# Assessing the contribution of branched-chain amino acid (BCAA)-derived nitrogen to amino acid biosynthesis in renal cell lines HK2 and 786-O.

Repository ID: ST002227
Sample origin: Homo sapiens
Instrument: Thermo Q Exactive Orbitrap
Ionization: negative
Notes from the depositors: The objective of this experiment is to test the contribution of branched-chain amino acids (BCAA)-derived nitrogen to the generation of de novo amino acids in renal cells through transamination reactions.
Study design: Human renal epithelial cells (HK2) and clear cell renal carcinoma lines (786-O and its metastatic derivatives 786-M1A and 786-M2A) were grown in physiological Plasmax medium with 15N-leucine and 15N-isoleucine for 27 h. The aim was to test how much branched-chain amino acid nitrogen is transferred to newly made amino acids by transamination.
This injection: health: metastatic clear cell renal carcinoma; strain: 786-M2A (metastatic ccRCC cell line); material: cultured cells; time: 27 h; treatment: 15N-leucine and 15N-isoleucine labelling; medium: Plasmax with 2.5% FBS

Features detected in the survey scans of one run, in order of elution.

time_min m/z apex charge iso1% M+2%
1.78 279.070 9.3e4 - - -
1.78 246.077 8.0e4 - - -
1.78 124.001 7.1e4 - - -
1.80 402.192 9.2e5 1 18 -
1.80 116.928 8.0e5 - - -
1.80 268.059 5.4e5 1 10 -
1.80 353.048 4.3e5 1 23 -
1.80 183.066 1.7e5 - - -
1.80 435.024 1.3e5 - - -
1.80 94.993 1.3e5 - - -
1.80 201.076 1.1e5 - - -
1.80 416.992 6.2e4 - - -
1.80 280.980 5.9e4 - - -
1.82 90.971 9.9e5 - - -
1.82 105.936 8.0e5 - - -
1.82 121.029 8.0e5 - - -
1.82 84.009 5.5e5 - - -
1.82 165.019 4.3e5 1 16 -
1.82 107.934 3.8e5 - - -
1.82 96.969 3.0e5 - - -
1.82 76.970 2.2e5 - - -
1.82 147.029 2.1e5 - - -
1.82 242.103 1.3e5 - - -
1.82 161.045 8.0e4 - - -
1.82 255.087 6.8e4 - - -
1.82 146.028 6.4e4 - - -
1.84 281.098 6.2e5 - - -
1.84 169.098 4.4e5 - - -
1.84 437.213 3.7e5 1 17 -
1.84 102.056 3.3e5 - - -
1.84 392.068 2.0e5 - - -
1.84 80.917 2.0e5 - - -
1.84 176.817 1.9e5 - - -
1.84 298.029 1.5e5 - - -
1.84 300.027 1.4e5 - - -
1.84 146.082 1.4e5 - - -
1.84 180.812 1.3e5 - - -
1.84 168.049 8.3e4 - - -
1.84 614.352 6.2e4 - - -
1.84 249.781 5.7e4 - - -
1.84 118.918 5.7e4 - - -
1.87 170.996 6.6e5 - - -
1.87 205.831 2.4e5 - - -
1.87 156.942 2.4e5 - - -
1.87 203.834 2.0e5 - - -
1.87 322.076 1.2e5 - - -
1.87 222.764 1.2e5 - - -
1.87 240.085 1.2e5 - - -
1.87 88.040 1.2e5 - - -
1.87 137.035 1.0e5 - - -
1.87 207.829 9.7e4 - - -
1.87 224.762 8.8e4 - - -
1.87 303.080 7.7e4 - - -
1.87 149.060 7.3e4 - - -
1.87 194.048 7.3e4 - - -
1.87 116.959 6.4e4 - - -
1.87 264.160 6.1e4 - - -
1.87 219.101 5.3e4 - - -
1.87 318.028 5.2e4 - - -
1.89 138.019 5.5e5 - - -
1.89 159.066 1.4e5 - - -
1.89 142.917 1.4e5 - - -
1.89 206.046 6.1e4 - - -
1.89 145.050 5.9e4 - - -
1.91 116.928 8.7e5 - - -
1.91 144.975 3.9e5 - - -
1.91 164.035 3.4e5 - - -
1.91 195.905 1.8e5 - - -
1.91 128.035 1.5e5 - - -
1.91 154.037 1.5e5 - - -
1.91 117.928 1.1e5 - - -
1.91 155.946 7.5e4 - - -
1.91 434.842 6.2e4 - - -
1.91 109.052 5.7e4 - - -
1.91 134.961 5.6e4 - - -
1.91 220.766 5.3e4 - - -
1.91 170.101 5.3e4 - - -
1.93 154.947 6.4e5 - - -
1.93 232.924 5.5e5 - - -
1.93 173.957 3.5e5 1 16 -
1.93 235.953 2.4e5 - - -
1.93 174.954 2.3e5 - - -
1.93 76.970 2.3e5 - - -
1.93 272.882 1.6e5 - - -
1.93 140.919 1.4e5 - - -
1.93 328.878 1.2e5 - - -
1.93 394.850 9.0e4 - - -
1.93 310.901 8.2e4 - - -
1.93 160.849 8.1e4 - - -
1.93 192.911 6.9e4 - - -
1.96 78.919 1.6e5 - - -
1.96 222.914 1.3e5 - - -
1.96 130.051 1.2e5 - - -
1.96 313.930 1.2e5 - - -
1.96 233.924 1.1e5 - - -
1.96 198.954 9.2e4 - - -
1.96 116.035 6.2e4 - - -
1.96 305.081 5.7e4 - - -
1.98 129.092 6.2e5 - - -
1.98 262.907 1.1e5 - - -
1.98 196.902 6.0e4 - - -
2.00 103.999 4.6e5 - - -
2.00 141.923 1.9e5 - - -
2.00 183.110 9.9e4 - - -
2.00 126.905 9.5e4 - - -
2.00 234.921 6.7e4 - - -
2.02 172.991 2.5e5 - - -
2.02 254.881 1.0e5 - - -
2.02 104.987 8.5e4 - - -
2.02 86.024 8.3e4 - - -
2.02 91.040 7.1e4 - - -
2.02 207.012 6.4e4 - - -
2.02 416.992 5.9e4 - - -
2.04 132.923 1.4e5 - - -
2.04 93.019 1.0e5 - - -
2.04 105.960 8.3e4 - - -
2.06 213.963 3.0e5 1 15 12
2.06 98.949 2.8e5 - - -
2.06 115.920 1.3e5 - - -
2.08 76.970 1.8e5 - - -
2.08 165.963 7.1e4 - - -
2.08 198.860 5.6e4 - - -
2.10 183.090 2.4e5 - - -
2.10 160.061 9.9e4 - - -
2.10 120.045 7.5e4 - - -
2.12 351.020 6.8e4 - - -
2.15 103.999 5.0e5 - - -
2.15 125.900 2.6e5 - - -
2.15 151.039 1.8e5 - - -
2.15 122.967 1.7e5 - - -
2.15 223.074 6.1e4 - - -
2.17 205.832 2.4e5 - - -
2.17 203.834 2.2e5 - - -
2.17 186.973 1.4e5 - - -
2.17 149.968 7.2e4 - - -
2.17 311.028 6.5e4 - - -
2.19 268.924 9.0e4 - - -
2.21 223.798 6.3e4 - - -
2.21 174.059 5.9e4 - - -
2.21 114.901 5.7e4 - - -
2.21 220.766 5.4e4 - - -
2.25 108.996 3.4e5 - - -
2.25 252.883 9.5e4 - - -
2.25 207.829 8.9e4 - - -
2.25 206.046 6.2e4 - - -
2.27 400.867 2.0e5 - - -
2.27 440.859 6.1e4 - - -
2.27 109.052 5.7e4 - - -
2.29 294.903 2.4e5 - - -
2.31 162.960 3.3e5 - - -
2.31 162.902 1.2e5 - - -
2.31 312.010 6.6e4 - - -
2.31 377.982 6.3e4 - - -
2.33 146.965 3.3e5 - - -
2.33 156.943 7.3e4 - - -
2.33 100.004 6.0e4 - - -
2.33 272.921 5.5e4 - - -
2.36 138.019 5.6e5 - - -
2.36 334.895 2.9e5 - - -
2.36 206.949 1.0e5 - - -
2.38 244.905 6.2e4 - - -
2.38 277.924 5.2e4 - - -
2.40 312.914 1.1e5 - - -
2.40 249.781 6.9e4 - - -
2.40 310.877 6.5e4 - - -
2.42 103.999 4.8e5 - - -
2.42 188.939 2.1e5 - - -
2.42 94.030 8.5e4 - - -
2.42 247.783 6.2e4 - - -
2.44 228.931 4.5e5 - - -
2.44 107.934 3.4e5 - - -
2.44 184.967 1.8e5 - - -
2.44 198.864 1.0e5 - - -
2.44 219.185 9.2e4 - - -
2.46 244.985 6.8e4 - - -
2.48 311.168 7.6e4 - - -
2.48 164.899 7.6e4 - - -
2.48 199.133 7.5e4 - - -
2.48 337.905 5.8e4 - - -
2.50 214.070 7.4e4 - - -
2.50 227.071 6.4e4 - - -
2.50 180.066 6.0e4 - - -
2.50 219.208 5.3e4 - - -
2.52 210.051 1.2e5 - - -
2.52 234.157 1.1e5 - - -
2.52 244.170 1.0e5 - - -
2.54 194.868 4.6e5 - - -
2.54 212.834 3.6e5 - - -
2.54 213.078 1.8e5 - - -
2.54 227.201 1.4e5 - - -
2.54 194.081 1.3e5 - - -
2.54 174.059 1.2e5 1 17 -
2.54 325.184 9.0e4 - - -
2.54 294.764 7.9e4 - - -
2.54 284.267 6.3e4 - - -
2.54 330.170 6.0e4 - - -
2.54 298.913 5.2e4 - - -
2.57 114.936 9.9e5 - - -
2.57 129.092 6.4e5 - - -
2.57 281.248 4.1e5 1 23 -
2.57 196.866 4.0e5 - - -
2.57 214.832 3.5e5 - - -
2.57 135.971 2.4e5 - - -
2.57 216.830 1.8e5 - - -
2.57 500.277 1.7e5 - - -
2.57 129.019 1.6e5 - - -
2.57 130.931 1.5e5 - - -
2.57 203.868 1.5e5 - - -
2.57 256.236 1.4e5 - - -
2.57 205.866 1.2e5 - - -
2.57 240.143 1.2e5 - - -
2.57 294.179 9.7e4 - - -
2.57 112.985 8.6e4 - - -
2.57 258.035 7.8e4 - - -
2.57 152.071 7.7e4 - - -
2.57 582.340 7.6e4 - - -
2.57 285.799 6.5e4 - - -
2.57 258.782 6.5e4 - - -
2.57 152.986 6.4e4 - - -
2.57 283.800 5.8e4 - - -
2.57 199.097 5.3e4 - - -
2.59 154.087 5.8e5 - - -
2.59 115.040 5.5e5 - - -
2.59 116.934 5.0e5 - - -
2.59 231.080 3.4e5 - - -
2.59 556.324 1.7e5 - - -
2.59 112.051 1.6e5 - - -
2.59 478.292 1.5e5 - - -
2.59 238.108 1.2e5 - - -
2.59 281.150 1.2e5 - - -
2.59 480.308 8.3e4 - - -
2.59 131.071 6.2e4 - - -
2.61 160.043 7.0e5 - - -
2.61 171.066 3.0e5 - - -
2.61 135.045 2.4e5 - - -
2.61 189.076 9.7e4 - - -
2.61 124.991 9.0e4 - - -
2.61 233.102 8.3e4 - - -
2.61 289.046 7.5e4 - - -
2.61 143.034 7.1e4 - - -
2.61 134.865 6.4e4 - - -
2.63 123.902 9.5e5 - - -
2.63 103.040 9.3e5 - - -
2.63 371.058 9.2e5 1 25 -
2.63 203.049 9.2e5 - - -
2.63 283.007 9.1e5 - - -
2.63 153.071 7.2e5 - - -
2.63 402.192 6.9e5 - - -
2.63 421.213 6.7e5 - - -
2.63 85.029 5.3e5 - - -
2.63 138.086 5.3e5 - - -
2.63 194.048 5.0e5 - - -
2.63 595.224 5.0e5 - - -
2.63 267.064 5.0e5 - - -
2.63 448.363 4.3e5 - - -
2.63 84.009 3.9e5 - - -
2.63 245.056 3.9e5 - - -
2.63 126.060 3.7e5 - - -
2.63 388.147 3.4e5 - - -
2.63 223.074 3.2e5 - - -
2.63 411.135 3.1e5 - - -
2.63 134.047 3.0e5 - - -
2.63 146.028 2.9e5 - - -
2.63 240.103 2.8e5 - - -
2.63 136.070 2.7e5 - - -
2.63 181.070 2.2e5 - - -
2.63 117.055 1.9e5 - - -
2.63 204.057 1.7e5 - - -
2.63 169.061 1.6e5 - - -
2.63 178.051 1.5e5 - - -
2.63 246.077 1.1e5 - - -
2.63 524.296 8.6e4 - - -
2.63 219.088 8.3e4 - - -
2.63 263.007 8.1e4 - - -
2.63 187.097 7.5e4 - - -
2.63 158.082 6.7e4 - - -
2.63 460.327 6.5e4 - - -
2.63 219.101 6.3e4 - - -
2.63 99.009 6.1e4 - - -
2.63 142.050 5.7e4 - - -
2.65 125.900 3.0e5 - - -
2.65 137.035 2.6e5 - - -
2.65 170.082 1.6e5 - - -
2.65 93.019 1.3e5 - - -
2.65 157.050 1.1e5 - - -
2.65 433.116 1.0e5 - - -
2.65 280.980 6.1e4 - - -
2.65 417.013 6.0e4 - - -
2.65 226.108 5.9e4 - - -
2.65 251.148 5.4e4 - - -
2.67 311.028 2.0e5 - - -
2.67 435.024 2.0e5 1 18 -
2.67 416.992 1.6e5 - - -
2.67 351.020 1.5e5 - - -
2.67 454.316 1.2e5 - - -
2.67 213.011 9.1e4 - - -
2.69 268.059 8.3e5 1 12 -
2.69 76.970 1.9e5 - - -
2.71 141.092 1.4e5 - - -
2.71 522.955 5.4e4 - - -
2.73 94.993 7.5e4 - - -
2.75 157.123 1.0e6 - - -
2.75 87.008 9.1e5 - - -
2.75 146.965 3.3e5 - - -
2.75 395.243 5.4e4 - - -
2.78 89.024 4.1e5 - - -
2.80 116.928 5.4e5 - - -
2.80 95.980 2.6e5 - - -
2.80 88.040 1.5e5 - - -
2.80 128.942 5.3e4 - - -
2.82 426.285 3.6e5 1 29 -
2.82 127.040 6.3e4 - - -
2.84 218.114 1.6e5 - - -
2.84 218.112 1.5e5 - - -
2.84 132.012 1.1e5 - - -
2.84 346.049 9.7e4 - - -
2.84 155.046 8.2e4 - - -
2.84 218.068 8.1e4 - - -
2.84 218.138 7.2e4 - - -
2.86 281.098 8.2e5 1 10 -
2.86 189.033 3.4e5 1 9 -
2.86 115.040 1.9e5 - - -
2.86 262.066 1.6e5 1 15 -
2.86 318.028 7.6e4 - - -
2.86 452.013 6.8e4 - - -
2.86 459.195 5.7e4 - - -
2.88 437.213 6.7e5 1 18 -
2.88 392.068 4.5e5 1 17 6
2.88 322.076 2.3e5 - - -
2.88 298.029 2.1e5 - - -
2.88 300.027 1.9e5 - - -
2.88 164.035 1.4e5 - - -
2.88 219.101 9.3e4 - - -
2.88 180.033 6.8e4 - - -
2.88 321.080 6.5e4 - - -
2.88 230.139 5.8e4 - - -
2.91 240.085 4.4e5 1 10 -
2.91 107.934 2.8e5 - - -
2.91 125.900 2.5e5 - - -
2.91 146.082 1.9e5 - - -
2.91 88.040 1.9e5 - - -
2.91 244.099 6.1e4 - - -
2.93 303.080 2.4e5 - - -
2.93 218.094 1.6e5 - - -
2.93 368.031 9.3e4 - - -
2.93 218.088 8.6e4 - - -
2.95 130.050 4.0e5 1 5 -
2.97 110.975 1.8e5 - - -
2.97 301.071 6.4e4 - - -
2.99 80.917 1.6e5 - - -
3.01 138.019 5.3e5 - - -
3.01 128.035 2.9e5 - - -
3.04 170.996 3.9e5 - - -
3.04 219.208 5.3e4 - - -
3.06 148.007 7.2e4 - - -
3.08 116.928 5.1e5 - - -
3.08 166.017 4.1e5 - - -
3.08 76.970 2.0e5 - - -
3.08 243.080 1.6e5 - - -
3.08 254.881 1.4e5 - - -
3.08 216.087 1.1e5 - - -
3.08 292.891 5.7e4 - - -
3.10 103.999 4.4e5 - - -
3.10 190.071 1.2e5 - - -
3.10 233.923 1.0e5 - - -
3.12 197.031 4.5e5 - - -
3.12 134.047 3.4e5 - - -
3.12 82.954 2.8e5 - - -
3.12 145.123 1.9e5 1 12 -
3.12 329.084 8.2e4 - - -
3.12 256.919 6.1e4 - - -
3.14 140.978 9.5e4 - - -
3.14 169.928 6.5e4 - - -
3.14 222.914 6.1e4 - - -
3.17 121.029 7.0e5 - - -
3.17 116.928 5.4e5 - - -
3.17 90.027 3.0e5 - - -
3.17 206.949 9.9e4 - - -
3.19 157.123 9.6e5 - - -
3.19 334.895 2.6e5 - - -
3.19 167.931 1.4e5 - - -
3.19 115.003 1.2e5 - - -
3.19 84.951 1.0e5 - - -
3.21 129.092 6.0e5 - - -
3.21 103.999 4.6e5 - - -
3.21 102.056 2.1e5 - - -
3.21 400.867 1.6e5 - - -
3.21 310.901 8.9e4 - - -
3.21 155.946 6.5e4 - - -
3.21 377.982 5.2e4 - - -
3.23 160.061 9.6e5 1 6 -
3.23 232.924 6.3e5 - - -
3.23 174.954 2.1e5 - - -
3.23 125.900 2.0e5 - - -
3.23 221.149 8.4e4 - - -
3.23 196.028 5.9e4 - - -
3.25 181.050 1.5e5 - - -
3.27 128.035 7.0e5 - - -
3.27 146.965 5.4e5 - - -
3.27 188.939 1.7e5 - - -
